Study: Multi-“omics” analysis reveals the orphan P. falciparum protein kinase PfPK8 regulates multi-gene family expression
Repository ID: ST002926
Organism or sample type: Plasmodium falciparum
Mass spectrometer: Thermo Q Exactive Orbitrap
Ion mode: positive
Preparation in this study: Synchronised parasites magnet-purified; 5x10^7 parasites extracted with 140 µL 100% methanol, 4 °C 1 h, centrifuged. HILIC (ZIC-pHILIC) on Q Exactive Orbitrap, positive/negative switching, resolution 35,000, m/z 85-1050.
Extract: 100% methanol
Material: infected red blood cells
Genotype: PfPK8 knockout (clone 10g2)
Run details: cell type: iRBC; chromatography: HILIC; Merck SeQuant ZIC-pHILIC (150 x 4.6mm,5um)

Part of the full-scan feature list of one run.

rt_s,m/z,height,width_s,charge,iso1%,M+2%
219,773.532,1.9e6,13,1,67,-
219,747.516,1.8e6,13,1,56,-
220,766.559,3.3e7,15,1,43,11
220,792.574,3.0e7,15,1,45,-
220,790.558,2.6e7,16,1,42,-
220,788.543,2.0e7,17,1,45,-
220,764.543,1.7e7,14,1,45,-
220,762.528,9.9e6,16,1,41,-
220,577.517,9.6e6,18,1,39,9
220,814.558,8.9e6,15,1,39,-
220,603.533,7.3e6,18,1,39,-
220,601.517,4.1e6,16,1,43,-
220,816.573,4.1e6,15,1,49,-
220,575.502,3.9e6,16,1,47,-
220,775.547,2.9e6,15,-,-,-
220,780.574,2.7e6,16,1,39,-
220,840.573,2.3e6,18,1,46,-
220,738.528,2.2e6,14,1,37,-
220,85.173,2.0e6,14,-,-,-
220,573.486,1.9e6,15,1,40,-
220,842.589,1.8e6,16,-,-,-
220,88.064,1.7e6,14,-,-,-
220,752.543,1.6e6,14,1,47,15
220,87.840,1.5e6,15,-,-,-
221,749.532,3.7e6,15,1,60,15
221,778.560,2.7e6,15,-,-,-
221,776.547,2.7e6,16,1,52,-
221,599.502,2.3e6,14,1,43,-
222,786.527,6.9e6,18,-,-,-
222,839.562,1.6e6,18,-,-,-
224,836.542,3.8e6,15,1,52,-
225,812.543,1.0e7,18,1,47,-
225,787.531,3.5e6,16,-,-,-
225,838.557,3.5e6,19,-,-,-
225,810.527,3.2e6,15,1,51,-
225,605.548,3.0e6,22,1,46,-
225,1030.803,2.1e6,13,1,59,-
225,1028.788,1.7e6,12,1,48,-
225,1004.787,1.6e6,13,1,57,26
225,878.574,1.5e6,14,1,56,-
226,784.512,1.5e6,17,-,-,-
227,911.238,3.3e6,14,1,48,25
227,700.238,2.7e6,12,1,65,68
227,776.245,1.8e6,11,-,-,-
228,760.201,1.5e7,12,1,78,58
228,687.182,1.3e7,14,-,-,-
228,688.181,1.0e7,13,1,49,20
228,909.240,6.2e6,15,-,-,-
228,880.590,2.4e6,16,1,55,-
228,848.274,1.7e6,13,1,79,-
228,854.574,1.7e6,16,-,-,-
228,851.258,1.4e6,10,1,56,35
229,834.220,1.1e7,13,1,78,67
229,626.218,2.9e6,13,-,-,-
229,985.256,2.2e6,15,-,-,-
229,627.219,2.0e6,14,-,-,-
230,910.238,5.7e6,14,-,-,-
230,584.525,3.4e6,13,1,38,-
230,774.257,2.3e6,12,1,66,-
230,838.217,2.3e6,10,-,-,-
231,638.571,2.5e7,13,1,41,-
231,686.182,2.0e7,12,-,-,-
231,612.162,2.0e7,14,1,59,44
231,634.540,1.3e7,13,1,44,-
231,610.540,1.2e7,13,1,38,-
231,660.555,7.3e6,12,1,50,-
231,908.240,7.3e6,15,-,-,-
231,608.524,5.1e6,12,1,44,-
231,632.525,4.0e6,13,1,49,-
231,882.605,2.9e6,18,1,50,-
231,552.197,2.8e6,15,1,54,27
231,686.571,2.5e6,13,1,52,-
231,1130.304,2.2e6,21,-,-,-
231,698.498,2.1e6,9,1,35,-
231,624.556,2.0e6,11,1,34,-
231,670.467,1.7e6,11,1,49,-
232,612.556,2.6e7,13,1,43,12
232,636.555,2.0e7,12,1,41,-
232,536.165,1.6e7,14,1,54,-
232,640.586,1.3e7,12,1,43,11
232,610.184,1.1e7,14,1,60,-
232,684.203,6.7e6,14,1,64,-
232,982.262,5.0e6,19,1,82,82
232,662.570,4.9e6,11,1,42,-
232,658.540,4.0e6,11,1,44,-
232,758.222,3.9e6,12,1,61,-
232,1056.283,3.5e6,17,1,79,73
232,339.288,3.4e6,11,-,-,-
232,626.572,2.7e6,13,1,42,-
232,906.259,2.6e6,17,-,-,-
232,688.586,2.3e6,10,1,37,-
232,598.540,2.1e6,11,-,-,-
232,586.540,2.1e6,13,1,46,-
232,684.556,1.5e6,11,1,47,-
232,850.262,1.4e6,12,-,-,-
232,986.255,1.4e6,14,1,37,-
233,832.240,2.5e6,17,1,74,-
233,87.400,1.8e6,5,-,-,-
233,1132.298,1.8e6,16,1,87,-
233,1054.298,1.8e6,13,-,-,-
